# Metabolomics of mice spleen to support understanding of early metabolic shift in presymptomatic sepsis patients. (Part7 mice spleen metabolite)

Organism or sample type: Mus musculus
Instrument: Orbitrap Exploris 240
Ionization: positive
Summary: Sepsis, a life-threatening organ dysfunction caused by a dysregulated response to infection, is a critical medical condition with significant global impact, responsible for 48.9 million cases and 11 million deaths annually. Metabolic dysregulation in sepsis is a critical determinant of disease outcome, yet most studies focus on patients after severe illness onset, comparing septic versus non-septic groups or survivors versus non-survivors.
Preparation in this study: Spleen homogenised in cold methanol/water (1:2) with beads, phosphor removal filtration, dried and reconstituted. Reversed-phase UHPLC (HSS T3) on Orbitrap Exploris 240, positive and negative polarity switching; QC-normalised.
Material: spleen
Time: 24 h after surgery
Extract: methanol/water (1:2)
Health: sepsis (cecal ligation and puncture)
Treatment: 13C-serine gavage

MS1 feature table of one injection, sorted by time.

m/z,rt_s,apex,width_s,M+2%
217.118,304,1.2e6,3,-
258.145,304,9.3e5,4,-
492.334,304,8.5e5,3,-
391.903,304,7.4e5,3,-
359.193,304,4.3e5,3,-
258.174,304,3.7e5,3,-
427.266,305,2.9e6,3,-
201.123,305,2.7e6,3,-
391.719,305,2.5e6,3,-
345.225,305,2.0e6,3,-
274.176,305,2.0e6,3,-
437.772,305,7.1e5,3,-
501.267,305,6.8e5,3,-
272.694,305,6.7e5,3,-
544.382,305,5.9e5,3,-
310.176,305,5.2e5,9,-
603.767,305,3.2e5,5,-
314.091,306,2.5e6,3,-
402.271,306,1.8e6,3,-
630.998,306,1.7e6,3,-
627.175,306,9.0e5,3,-
223.118,306,8.6e5,16,-
421.722,306,6.7e5,3,-
290.135,306,5.3e5,3,-
199.144,306,5.2e5,3,-
245.100,306,3.9e5,11,-
359.265,306,1.7e6,3,-
269.113,306,1.3e6,3,-
303.166,306,1.0e6,3,-
374.240,306,5.2e5,3,-
306.081,307,1.7e6,3,-
331.234,307,1.1e6,3,-
326.182,307,1.0e6,3,-
420.230,307,7.4e5,3,-
488.235,307,7.4e5,3,-
435.740,307,6.8e5,3,-
276.138,307,4.8e5,3,-
418.230,307,4.3e5,3,-
331.198,307,4.0e5,3,-
322.055,307,3.1e5,3,-
596.267,308,1.6e6,3,-
361.245,308,1.6e6,3,-
405.271,308,1.5e6,2,-
225.121,308,1.5e6,3,-
332.182,308,1.4e6,3,-
556.236,308,6.0e5,2,-
772.466,308,5.3e5,3,-
442.277,308,3.4e5,3,-
484.954,308,1.5e6,3,-
732.954,308,1.1e6,3,-
207.080,308,7.3e5,3,-
546.806,308,6.6e5,4,-
726.927,308,5.8e5,3,-
617.974,308,5.5e5,5,-
342.166,308,5.4e5,3,-
507.979,308,4.7e5,3,-
772.215,308,4.7e5,4,-
618.174,308,4.7e5,4,-
618.375,308,3.6e5,3,-
401.214,308,3.4e5,3,-
334.161,308,3.1e5,3,-
430.228,308,3.1e5,4,-
771.965,308,3.1e5,3,-
364.873,308,3.0e5,4,-
303.064,308,2.9e5,3,-
151.096,309,2.9e6,3,-
387.271,309,2.6e6,3,-
488.972,309,2.0e6,3,-
444.779,309,1.5e6,3,-
89.060,309,9.6e5,3,-
268.127,309,9.0e5,3,-
239.103,309,6.8e5,3,-
147.076,309,5.5e5,3,-
229.118,309,4.9e5,3,-
302.111,309,4.5e5,3,-
485.236,309,4.2e5,3,-
286.176,309,4.1e5,5,-
659.378,309,3.5e5,2,-
528.800,309,3.2e5,3,-
344.674,309,3.1e5,3,-
296.124,310,1.0e6,3,-
241.118,310,1.0e6,3,-
258.145,310,8.3e5,4,-
240.134,310,7.1e5,3,-
368.229,310,7.0e5,3,-
245.113,310,4.9e5,2,-
381.213,310,4.6e5,3,-
378.081,310,4.4e5,3,-
666.386,310,2.2e6,3,-
444.593,310,1.2e6,3,-
259.129,310,1.1e6,3,-
533.293,310,5.7e5,3,-
455.225,310,3.6e5,3,-
292.169,311,3.3e6,3,-
551.304,311,2.6e6,2,-
187.108,311,2.5e6,3,-
550.223,311,2.0e6,2,-
467.225,311,1.6e6,4,-
90.055,311,1.4e6,3,-
114.055,311,7.8e5,3,-
